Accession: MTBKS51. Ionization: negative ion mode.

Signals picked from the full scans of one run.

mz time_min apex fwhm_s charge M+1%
263.164 13.17 1.2e2 11 1 23
485.287 13.36 7.5e1 2 - -
172.832 13.41 9.7e1 74 - -
172.831 13.76 9.8e1 25 - -
170.834 13.87 1.2e2 115 - -
168.836 13.88 8.8e1 114 - -
116.927 13.94 1.5e2 221 - -
170.833 14.04 1.2e2 85 - -
172.831 14.08 1.0e2 61 - -
172.833 14.18 8.4e1 4 - -
405.268 14.27 7.5e1 23 - -
655.419 14.63 1.3e2 8 1 49
405.264 14.92 9.6e1 6 - -
172.831 15.03 8.2e1 15 - -
405.267 15.08 9.8e1 49 1 29
168.837 15.10 6.3e1 27 - -
395.257 15.21 1.3e2 5 1 33
405.265 15.23 1.2e2 15 - -
405.269 15.28 1.2e2 4 - -
172.832 15.28 7.2e1 13 - -
117.926 15.44 7.3e1 69 - -
116.924 15.45 3.1e2 95 - -
683.517 15.46 6.5e1 4 - -
902.682 15.47 7.5e1 5 - -
627.439 15.50 1.2e2 13 1 39
887.683 15.64 8.6e1 18 - -
902.664 15.65 1.1e2 8 - -
381.277 15.65 9.9e1 6 - -
902.674 15.72 1.3e2 18 - -
451.332 15.74 6.6e1 7 - -
263.164 15.80 8.5e1 49 - -
494.103 15.82 1.1e2 19 - -
492.107 15.83 1.1e2 17 - -
684.526 15.83 6.5e1 4 - -
409.275 15.85 8.1e1 6 - -
903.675 15.86 1.1e2 10 - -
263.163 15.87 9.0e1 8 1 23
684.515 15.91 8.6e1 12 - -
467.313 15.95 4.5e2 8 1 41
453.331 15.96 8.9e1 8 - -
